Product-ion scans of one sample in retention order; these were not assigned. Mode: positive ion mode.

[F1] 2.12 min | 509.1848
mzs = { 509.1820, 492.2229, 380.0974, 379.0939, 436.1613, 453.1205, 397.0568, 324.0419, 435.1606, 378.0939 };
intensities = { 100, 56, 25, 23, 17, 16, 7, 6, 5, 5 };

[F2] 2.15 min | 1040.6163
mzs = { 510.3549, 1040.6248, 184.0740 };
intensities = { 100, 23, 2 };

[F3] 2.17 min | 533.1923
mzs = { 382.1828, 533.1911, 231.1738, 161.0960, 175.1109, 474.2620, 119.0849 };
intensities = { 100, 62, 33, 11, 6, 4, 2 };

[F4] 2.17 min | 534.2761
mzs = { 383.1851, 382.1842, 433.1552, 232.1779, 231.1725, 534.2701, 161.0961, 162.0991, 377.0918, 175.1110 };
intensities = { 100, 31, 26, 19, 19, 16, 12, 6, 5, 3 };

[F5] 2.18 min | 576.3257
mzs = { 576.3257, 531.2749, 119.0856, 88.1135, 263.1301, 397.2002, 133.0635, 411.1838, 307.1226, 243.0990 };
intensities = { 100, 34, 14, 7, 5, 5, 3, 3, 2, 1 };

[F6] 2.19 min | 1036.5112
mzs = { 531.2714, 548.3024, 397.1983, 506.3583, 487.2392, 104.1107, 263.1284, 547.2784, 411.1884, 119.0827 };
intensities = { 100, 41, 7, 5, 4, 4, 3, 3, 3, 2 };

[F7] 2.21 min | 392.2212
mzs = { 310.1686, 149.0222, 351.1989, 308.1545, 150.0264, 306.1331, 167.0347, 350.9904, 328.1817 };
intensities = { 100, 19, 18, 11, 9, 4, 3, 3, 3 };

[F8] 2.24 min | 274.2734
mzs = { 274.2733, 173.1289, 257.1545, 257.2170, 131.0817, 257.2639, 239.1237, 239.1615, 239.1964, 127.0457 };
intensities = { 100, 20, 14, 13, 10, 7, 7, 6, 6, 6 };

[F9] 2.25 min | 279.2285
mzs = { 149.0236, 201.0455, 158.9963, 98.9749, 279.2261, 205.0819, 159.0336, 173.0482, 219.0545, 88.1148 };
intensities = { 100, 60, 34, 25, 12, 11, 11, 8, 7, 5 };

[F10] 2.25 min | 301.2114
mzs = { 301.2124, 180.9793, 284.1751, 284.2912, 177.0669, 218.0920, 200.0619, 59.0618, 284.2334, 260.0931 };
intensities = { 100, 7, 5, 4, 2, 1, 1, 1, 1, 1 };

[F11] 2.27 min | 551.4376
mzs = { 534.1962, 383.1877, 534.2828, 382.1861, 295.1979, 491.1424, 231.1749, 119.0854, 232.1782, 279.1227 };
intensities = { 100, 94, 42, 37, 30, 19, 18, 16, 12, 11 };

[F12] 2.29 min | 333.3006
mzs = { 151.0961, 291.1810, 254.9880, 316.1852, 315.2232, 228.1295, 316.1549, 149.0630, 232.1344, 191.0906 };
intensities = { 100, 74, 52, 48, 39, 33, 29, 26, 25, 22 };

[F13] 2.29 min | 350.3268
mzs = { 151.0965, 350.3235, 333.2990, 89.0612, 133.0859, 267.1456, 266.1615 };
intensities = { 100, 53, 49, 22, 8, 3, 3 };

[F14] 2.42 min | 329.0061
mzs = { 329.0015, 98.9842, 252.9976, 174.9910, 250.9981, 176.9918, 287.1545, 187.1105, 312.1868, 152.0727 };
intensities = { 100, 80, 50, 41, 34, 26, 22, 8, 8, 7 };

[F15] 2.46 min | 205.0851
mzs = { 169.9680, 188.1364, 84.9967 };
intensities = { 100, 35, 24 };

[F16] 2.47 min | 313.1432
mzs = { 149.0235, 91.0557, 313.1474, 205.0873, 239.0722, 296.1489, 295.1882, 239.0515, 65.0443, 159.1104 };
intensities = { 100, 80, 71, 36, 8, 7, 5, 3, 3, 3 };

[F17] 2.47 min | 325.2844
mzs = { 325.2851, 208.1710, 88.1148, 180.1731, 308.2534, 196.1447, 100.1153, 308.2927, 307.2429, 226.1745 };
intensities = { 100, 34, 10, 9, 8, 6, 4, 4, 4, 3 };

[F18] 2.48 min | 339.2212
mzs = { 321.2076, 256.9639, 283.1787, 219.0172, 158.9979, 98.9777, 283.1648, 252.1695, 219.0536, 209.0802 };
intensities = { 100, 44, 24, 21, 17, 15, 15, 13, 12, 12 };

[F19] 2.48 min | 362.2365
mzs = { 321.2093, 327.2576, 163.0711, 88.1143, 345.2004, 345.2799, 279.1842, 279.1193, 249.1127, 84.0783 };
intensities = { 100, 14, 10, 10, 9, 8, 8, 5, 5, 3 };

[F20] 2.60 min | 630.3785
mzs = { 630.3761, 531.2709, 119.0861, 100.1135, 397.2003, 263.1283, 307.1188, 411.1746, 133.0653, 235.1446 };
intensities = { 100, 60, 13, 7, 7, 7, 4, 3, 3, 2 };

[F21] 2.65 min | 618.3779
mzs = { 618.3777, 88.1139, 531.2718, 119.0860, 616.3858, 263.1250, 340.2595, 237.1659, 397.2071 };
intensities = { 100, 27, 8, 2, 2, 1, 1, 1, 1 };

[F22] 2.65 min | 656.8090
mzs = { 639.3095, 637.3050, 640.3128, 583.2469, 581.2424, 656.8066, 584.2528, 527.1873, 582.2414, 654.3316 };
intensities = { 100, 79, 54, 45, 27, 26, 12, 12, 11, 10 };

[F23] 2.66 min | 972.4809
mzs = { 637.3046, 972.4770, 654.3298, 581.2449, 638.3098, 335.1263, 655.3289 };
intensities = { 100, 26, 24, 12, 10, 2, 2 };

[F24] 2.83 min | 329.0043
mzs = { 98.9852, 329.0081, 174.9918, 252.9986, 176.9885, 251.0002, 311.3112, 312.2930, 88.1128, 311.1855 };
intensities = { 100, 98, 52, 39, 20, 19, 9, 8, 7, 7 };

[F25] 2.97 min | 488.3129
mzs = { 488.3122, 445.2655, 453.3931, 283.2577, 277.2185, 471.3219, 229.1503, 88.1150, 133.0866, 359.2090 };
intensities = { 100, 49, 9, 6, 6, 5, 4, 4, 4, 4 };

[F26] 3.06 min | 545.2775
mzs = { 435.1707, 545.2839, 228.9997, 183.0408, 379.1070, 165.0329, 441.1296, 504.0834, 379.0918, 485.1918 };
intensities = { 100, 51, 20, 12, 9, 7, 5, 3, 3, 2 };

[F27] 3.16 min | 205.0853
mzs = { 170.9622, 133.0799, 85.0669, 127.9510, 96.0894, 163.9644, 163.1017, 118.0882 };
intensities = { 100, 49, 24, 19, 17, 11, 11, 9 };

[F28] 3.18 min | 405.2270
mzs = { 405.2276, 323.2263, 345.2187, 341.2435, 322.2283, 364.2623, 364.2436, 322.1827 };
intensities = { 100, 89, 10, 5, 4, 3, 3, 2 };

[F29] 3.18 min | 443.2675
mzs = { 323.2262, 443.2667, 383.2482, 309.2117, 341.2427 };
intensities = { 100, 32, 32, 28, 3 };

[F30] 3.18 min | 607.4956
mzs = { 323.2258, 607.4987, 547.2463, 563.2380, 341.2236 };
intensities = { 100, 72, 12, 4, 2 };

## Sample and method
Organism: Homo sapiens
Sample: clinical group: Sudden Infant Death Syndrome; material: postmortem serum; method: positive mode
Study: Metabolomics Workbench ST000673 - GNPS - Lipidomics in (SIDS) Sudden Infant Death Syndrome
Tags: Metabolomics Workbench, ST000673, MS analysis
